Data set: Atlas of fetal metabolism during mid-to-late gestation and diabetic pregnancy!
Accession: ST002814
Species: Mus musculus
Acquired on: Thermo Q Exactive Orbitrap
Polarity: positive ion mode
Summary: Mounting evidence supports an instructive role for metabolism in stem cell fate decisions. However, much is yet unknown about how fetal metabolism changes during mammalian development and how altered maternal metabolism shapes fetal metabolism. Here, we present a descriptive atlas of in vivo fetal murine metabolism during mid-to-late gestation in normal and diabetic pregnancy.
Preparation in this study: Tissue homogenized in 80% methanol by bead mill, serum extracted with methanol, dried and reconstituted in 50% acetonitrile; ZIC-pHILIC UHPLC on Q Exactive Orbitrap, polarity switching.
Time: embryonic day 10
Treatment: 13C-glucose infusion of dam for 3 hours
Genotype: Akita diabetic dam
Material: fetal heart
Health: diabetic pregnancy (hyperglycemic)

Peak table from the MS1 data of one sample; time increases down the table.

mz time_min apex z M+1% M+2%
485.0702 7.46 2.8e5 - - -
559.1569 7.46 2.5e5 1 29 -
351.0796 7.46 2.0e5 - - -
610.0845 7.46 1.8e5 - - -
735.0987 7.46 1.6e5 - - -
353.0860 7.46 1.4e5 - - -
789.1292 7.46 1.2e5 1 40 -
272.0792 7.46 9.3e4 - - -
352.0828 7.46 8.5e4 - - -
860.1118 7.46 8.4e4 - - -
272.0905 7.46 7.1e4 - - -
278.0994 7.46 7.1e4 - - -
237.0371 7.46 7.0e4 - - -
612.0795 7.46 6.5e4 - - -
130.0893 7.46 5.8e4 - - -
723.1119 7.46 5.2e4 - - -
225.1228 7.46 4.0e4 - - -
149.1310 7.46 3.8e4 - - -
111.0249 7.46 3.7e4 - - -
494.1383 7.46 3.5e4 - - -
110.0578 7.46 3.4e4 - - -
111.0555 7.46 2.8e4 - - -
84.0448 7.52 3.3e5 1 8 -
101.0713 7.52 2.2e5 - - -
171.0762 7.52 1.8e5 - - -
92.0169 7.52 1.8e5 - - -
152.0931 7.52 1.6e5 - - -
123.0554 7.52 1.0e5 - - -
136.0613 7.52 1.0e5 - - -
212.0835 7.52 9.9e4 - - -
360.0555 7.52 9.2e4 - - -
73.7901 7.52 7.5e4 - - -
522.1195 7.52 7.4e4 - - -
669.1311 7.52 6.3e4 - - -
111.0266 7.52 6.3e4 - - -
914.1422 7.52 6.2e4 - - -
212.1748 7.52 5.4e4 - - -
487.0657 7.52 5.2e4 - - -
598.0986 7.52 5.1e4 - - -
131.0471 7.52 4.6e4 - - -
196.0807 7.52 3.9e4 - - -
141.0910 7.52 2.4e4 - - -
473.0842 7.52 2.2e4 - - -
327.0075 7.52 2.2e4 - - -
321.1142 7.57 2.5e5 - - -
147.0841 7.57 2.3e5 - - -
258.0754 7.57 1.1e5 - - -
469.0754 7.57 9.9e4 - - -
147.0989 7.57 9.9e4 - - -
212.1266 7.57 9.6e4 - - -
130.0657 7.57 9.5e4 - - -
594.0895 7.57 8.4e4 - - -
147.2182 7.57 6.0e4 - - -
87.0558 7.57 5.7e4 - - -
302.1454 7.57 5.1e4 - - -
655.3335 7.57 5.0e4 - - -
189.1231 7.57 4.9e4 - - -
360.1697 7.57 4.7e4 - - -
506.1241 7.57 4.7e4 - - -
542.0675 7.57 4.6e4 - - -
217.1292 7.57 4.4e4 - - -
268.1023 7.57 3.9e4 - - -
146.1653 7.57 3.3e4 - - -
136.5894 7.57 3.2e4 - - -
762.2435 7.57 3.1e4 - - -
189.1133 7.57 1.8e4 - - -
149.0231 7.62 2.7e5 - - -
473.1189 7.62 1.9e5 1 14 -
190.1183 7.62 1.5e5 - - -
219.0398 7.62 9.8e4 - - -
272.1712 7.62 8.7e4 - - -
204.1340 7.62 7.1e4 - - -
382.0375 7.62 6.4e4 - - -
323.1445 7.62 5.7e4 - - -
116.0344 7.62 5.5e4 - - -
244.1651 7.62 4.8e4 - - -
367.1496 7.62 4.5e4 - - -
134.0576 7.62 4.1e4 - - -
207.1590 7.62 3.1e4 - - -
391.2837 7.62 2.4e4 - - -
169.0581 7.67 2.8e5 - - -
155.0424 7.67 2.4e5 - - -
157.0738 7.67 1.7e5 - - -
220.0812 7.67 1.3e5 - - -
167.0337 7.67 9.8e4 - - -
152.0472 7.67 9.6e4 - - -
725.1951 7.67 7.1e4 1 52 -
231.1337 7.67 6.9e4 - - -
433.1051 7.67 6.5e4 - - -
344.1478 7.67 5.5e4 - - -
295.1132 7.67 4.9e4 - - -
190.0497 7.67 3.5e4 - - -
245.1127 7.67 2.6e4 - - -
278.1244 7.72 3.2e5 1 15 -
330.0724 7.72 2.7e5 - - -
219.0972 7.72 1.9e5 - - -
212.0845 7.72 1.3e5 - - -
156.0550 7.72 1.2e5 - - -
156.0243 7.72 6.4e4 - - -
209.1213 7.72 6.1e4 - - -
191.0911 7.72 6.1e4 - - -
112.0872 7.72 5.9e4 - - -
173.0805 7.72 4.0e4 - - -
161.1280 7.72 3.8e4 - - -
238.0917 7.72 3.2e4 - - -
265.0232 7.78 2.7e5 - - -
616.1759 7.78 1.4e5 - - -
519.1780 7.78 1.2e5 - - -
301.1422 7.78 9.5e4 - - -
266.1230 7.78 4.4e4 - - -
250.0505 7.78 4.1e4 - - -
270.0637 7.78 4.0e4 - - -
156.0647 7.78 3.7e4 - - -
143.0814 7.78 2.5e4 - - -
315.1579 7.83 3.0e5 1 16 -
208.1177 7.83 2.2e5 - - -
184.0371 7.83 2.2e5 - - -
360.1496 7.83 2.1e5 - - -
361.1822 7.83 1.9e5 - - -
293.0918 7.83 1.7e5 - - -
291.0844 7.83 1.6e5 - - -
214.1378 7.83 1.5e5 - - -
233.0765 7.83 1.0e5 - - -
513.1389 7.83 9.7e4 - - -
657.2733 7.83 8.4e4 - - -
87.0445 7.83 7.5e4 - - -
86.0606 7.83 7.2e4 - - -
435.1270 7.83 7.0e4 - - -
146.9802 7.83 5.8e4 - - -
531.1353 7.83 5.0e4 - - -
436.1306 7.83 4.8e4 - - -
184.0597 7.88 3.4e5 - - -
184.0529 7.88 3.2e5 - - -
471.1399 7.88 2.4e5 1 35 27
629.2520 7.88 2.3e5 - - -
124.9993 7.88 2.2e5 - - -
359.1475 7.88 1.8e5 - - -
477.1604 7.88 1.6e5 - - -
98.9834 7.88 1.5e5 - - -
263.0493 7.88 9.8e4 - - -
148.0119 7.88 9.5e4 - - -
361.1541 7.88 9.2e4 - - -
148.0421 7.88 8.7e4 - - -
352.1009 7.88 8.4e4 - - -
499.1423 7.88 7.8e4 - - -
264.0540 7.88 5.1e4 - - -
340.0277 7.88 4.7e4 - - -
331.0692 7.88 4.5e4 - - -
156.0574 7.88 3.9e4 - - -
166.1073 7.88 3.8e4 - - -
474.1504 7.88 3.3e4 - - -
165.1130 7.88 3.0e4 - - -
150.0453 7.88 2.8e4 - - -
339.1421 7.93 3.4e5 - - -
102.0553 7.93 1.5e5 - - -
109.0602 7.93 1.4e5 - - -
799.2404 7.93 1.3e5 - - -
264.0472 7.93 1.1e5 - - -
493.1220 7.93 9.1e4 - - -
339.1074 7.93 8.8e4 - - -
86.0962 7.93 8.4e4 - - -
355.1144 7.93 6.7e4 - - -
421.1109 7.93 5.4e4 - - -
276.1954 7.93 5.0e4 - - -
80.9732 7.93 4.9e4 - - -
211.1276 7.93 4.2e4 - - -
104.0620 7.93 3.8e4 - - -
330.1695 7.93 3.2e4 - - -
389.1209 7.98 3.5e5 - - -
184.0088 7.98 3.4e5 - - -
148.0803 7.98 2.5e5 - - -
353.1077 7.98 2.2e5 1 32 -
148.0398 7.98 1.7e5 - - -
297.5878 7.98 1.6e5 - - -
148.0665 7.98 1.6e5 - - -
183.8730 7.98 1.3e5 - - -
578.2264 7.98 1.2e5 - - -
149.0574 7.98 1.1e5 - - -
501.1130 7.98 9.7e4 - - -
148.0484 7.98 6.5e4 - - -
150.0472 7.98 5.5e4 - - -
117.0660 7.98 5.5e4 - - -
377.1500 7.98 5.4e4 - - -
123.0404 7.98 4.9e4 - - -
91.7838 7.98 4.7e4 - - -
103.0586 7.98 4.5e4 - - -
104.1064 7.98 4.4e4 - - -
420.3185 7.98 4.0e4 - - -
249.1080 7.98 3.9e4 - - -
141.1134 7.98 2.8e4 - - -
318.0473 8.04 1.7e5 - - -
203.1139 8.04 1.6e5 - - -
263.0544 8.04 1.0e5 - - -
351.1092 8.04 7.3e4 - - -
284.0323 8.04 5.4e4 - - -
417.1424 8.04 5.3e4 - - -
422.2043 8.04 4.9e4 - - -
88.0397 8.04 4.2e4 - - -
91.2860 8.04 4.1e4 - - -
281.2665 8.04 3.6e4 - - -
113.0000 8.04 3.1e4 - - -
222.0288 8.08 1.5e5 - - -
175.1080 8.08 1.5e5 - - -
359.1682 8.08 1.3e5 - - -
285.1188 8.08 9.1e4 - - -
336.1394 8.08 9.1e4 - - -
162.0984 8.08 7.1e4 - - -
582.2095 8.08 5.1e4 - - -
423.1822 8.08 4.4e4 - - -
163.0738 8.08 2.8e4 - - -
159.0763 8.14 2.8e5 1 13 -
373.1633 8.14 2.5e5 - - -
168.0437 8.14 2.3e5 - - -
367.1249 8.14 2.0e5 - - -
428.1785 8.14 1.7e5 - - -
137.0546 8.14 1.5e5 - - -
381.1027 8.14 8.1e4 - - -
156.0826 8.14 4.8e4 - - -
384.1143 8.14 4.8e4 - - -
358.1217 8.14 4.4e4 - - -
387.1906 8.14 3.8e4 - - -
154.0442 8.14 3.6e4 - - -
155.1065 8.14 2.7e4 - - -
114.0552 8.14 2.1e4 - - -
158.0446 8.20 1.4e5 - - -
246.1558 8.20 9.1e4 - - -
402.1539 8.20 8.7e4 - - -
250.0507 8.20 8.2e4 - - -
198.0846 8.20 8.1e4 - - -
162.0533 8.20 8.0e4 - - -
238.0920 8.20 6.9e4 - - -
339.0924 8.20 6.9e4 - - -
249.0536 8.20 6.8e4 - - -
116.0345 8.20 6.8e4 - - -
198.0370 8.20 6.6e4 - - -
456.2002 8.20 6.2e4 - - -
218.1495 8.20 5.6e4 - - -
404.1606 8.20 4.8e4 - - -
403.1571 8.20 4.3e4 - - -
271.1035 8.20 4.1e4 - - -
335.0633 8.20 3.6e4 - - -
158.1175 8.20 3.0e4 - - -
134.0280 8.20 2.9e4 - - -
97.9917 8.20 2.7e4 - - -
345.0822 8.20 2.1e4 - - -
143.0815 8.20 1.9e4 - - -
88.0399 8.25 6.4e4 - - -
156.0699 8.25 6.2e4 - - -
156.0994 8.25 5.8e4 - - -
378.0684 8.25 5.3e4 - - -
323.1015 8.25 4.0e4 - - -
156.1286 8.25 3.7e4 - - -
504.1919 8.25 3.1e4 - - -
161.0920 8.25 2.8e4 - - -
433.3304 8.25 2.8e4 - - -
111.0749 8.25 2.5e4 - - -
324.1494 8.25 2.4e4 - - -
324.0454 8.25 1.8e4 - - -
489.1140 8.30 2.0e5 1 20 -
365.1049 8.30 1.4e5 1 13 -
195.0029 8.30 9.7e4 - - -
298.1009 8.30 8.0e4 - - -
288.0370 8.30 5.7e4 - - -
156.0264 8.30 5.0e4 - - -
302.0630 8.30 4.5e4 - - -
306.0581 8.30 3.6e4 - - -
381.0787 8.30 2.9e4 - - -
328.0567 8.30 2.8e4 - - -
156.0495 8.30 2.3e4 - - -
276.1662 8.30 2.2e4 - - -
173.0210 8.35 3.6e5 1 11 6
306.0750 8.35 1.7e5 1 11 -
260.0874 8.35 1.4e5 1 14 -
310.1127 8.35 1.2e5 - - -
176.0310 8.35 1.0e5 - - -
431.0721 8.35 8.4e4 - - -
139.0178 8.35 7.9e4 - - -
282.1179 8.35 7.5e4 - - -
188.1757 8.35 7.2e4 - - -
560.0787 8.35 6.9e4 - - -
164.0669 8.35 6.3e4 - - -
312.1195 8.35 5.7e4 - - -
311.1161 8.35 5.6e4 - - -
156.0403 8.35 5.3e4 - - -
164.0553 8.35 4.8e4 - - -
190.0480 8.35 4.4e4 - - -
406.1270 8.35 4.1e4 - - -
134.0811 8.35 3.7e4 - - -
476.1618 8.35 2.7e4 - - -
255.0085 8.35 2.7e4 - - -
317.1366 8.35 2.6e4 - - -
308.0640 8.35 2.4e4 - - -
169.1335 8.35 2.2e4 - - -
188.0552 8.35 1.8e4 - - -
145.0495 8.35 1.7e4 - - -
226.0377 8.35 1.5e4 - - -
205.0819 8.41 2.5e5 1 8 -
316.1329 8.41 5.9e4 - - -
182.0450 8.41 5.7e4 - - -
288.0646 8.41 5.6e4 - - -
256.0941 8.41 4.4e4 - - -
188.1280 8.41 4.3e4 - - -
313.1230 8.41 3.7e4 - - -
217.1067 8.41 3.5e4 - - -
356.0864 8.41 2.7e4 - - -
262.0382 8.41 2.6e4 - - -
250.0922 8.41 2.5e4 - - -
445.1122 8.41 2.4e4 - - -
156.1021 8.41 2.3e4 - - -
417.0905 8.41 1.8e4 - - -
213.1594 8.41 1.6e4 - - -
319.1328 8.41 1.4e4 - - -
231.0973 8.46 3.7e5 1 17 -
395.1086 8.46 1.3e5 - - -
212.0736 8.46 6.1e4 - - -
383.1589 8.46 4.7e4 - - -
212.1363 8.46 4.5e4 - - -
442.1847 8.46 3.7e4 - - -
199.1691 8.46 3.0e4 - - -
519.1782 8.46 2.7e4 - - -
317.0651 8.46 1.8e4 - - -
171.0998 8.46 1.4e4 - - -
95.0608 8.46 1.4e4 - - -
143.0395 8.46 1.4e4 - - -
290.2684 8.46 1.2e4 - - -
192.0324 8.52 3.4e5 1 11 5
234.0248 8.52 2.6e5 - - -
325.0426 8.52 1.5e5 1 21 -
445.0601 8.52 1.2e5 - - -
191.0661 8.52 1.2e5 - - -
819.1233 8.52 1.1e5 1 36 34
380.1229 8.52 9.3e4 - - -
216.0142 8.52 8.7e4 - - -
630.0705 8.52 7.6e4 1 33 32
627.1213 8.52 7.4e4 - - -
195.0425 8.52 7.2e4 - - -
260.0527 8.52 6.5e4 - - -
198.0397 8.52 6.3e4 - - -
631.1349 8.52 6.3e4 1 38 -
628.1246 8.52 6.0e4 1 59 54
290.0199 8.52 5.9e4 - - -
213.0401 8.52 5.3e4 - - -
219.1741 8.52 4.4e4 - - -
342.0691 8.52 4.3e4 - - -
343.1229 8.52 3.7e4 - - -
315.1060 8.52 3.3e4 - - -
422.0351 8.52 2.7e4 - - -
404.0233 8.52 2.6e4 - - -
519.1263 8.52 2.5e4 - - -
249.9985 8.52 2.4e4 - - -
248.1697 8.52 2.2e4 - - -
367.1118 8.52 2.1e4 - - -
146.0269 8.52 2.1e4 - - -
243.1373 8.52 2.0e4 - - -
262.1284 8.52 1.6e4 - - -
186.1236 8.52 1.6e4 - - -
280.1619 8.52 1.4e4 - - -
255.0641 8.52 1.4e4 - - -
139.1117 8.52 1.1e4 - - -
99.0557 8.52 9.7e3 - - -
625.1146 8.57 2.4e5 1 35 -
614.1081 8.57 1.5e5 1 33 -
611.0980 8.57 1.4e5 - - -
212.0843 8.57 1.4e5 - - -
212.1052 8.57 1.1e5 - - -
171.0052 8.57 9.9e4 - - -
612.1012 8.57 9.2e4 - - -
613.1046 8.57 8.0e4 - - -
212.0116 8.57 7.5e4 - - -
212.0531 8.57 7.2e4 - - -
615.1533 8.57 6.4e4 - - -
188.0318 8.57 6.4e4 - - -
174.0153 8.57 6.2e4 - - -
182.0660 8.57 5.1e4 - - -
616.1150 8.57 4.7e4 1 48 -
152.0553 8.57 4.6e4 - - -
212.1159 8.57 4.3e4 - - -
191.0417 8.57 4.2e4 - - -
212.0779 8.57 3.8e4 - - -
212.1115 8.57 3.5e4 - - -
263.0077 8.57 3.3e4 - - -
283.2820 8.57 2.9e4 - - -
280.0345 8.57 2.9e4 - - -
212.0694 8.57 2.6e4 - - -
180.0868 8.57 2.4e4 - - -
618.1614 8.57 2.3e4 - - -
636.0898 8.57 1.9e4 - - -
228.2320 8.57 1.7e4 - - -
141.0909 8.57 1.7e4 - - -
192.9872 8.57 1.5e4 - - -
178.0354 8.57 1.3e4 - - -
173.1648 8.57 1.2e4 - - -
257.1686 8.57 1.1e4 - - -
194.1024 8.57 1.1e4 - - -
235.0922 8.63 2.1e5 1 11 -
428.0361 8.63 1.0e5 1 14 -
375.0436 8.63 6.7e4 - - -
185.0556 8.63 4.5e4 - - -
382.1998 8.63 4.3e4 - - -
272.0874 8.63 4.0e4 - - -
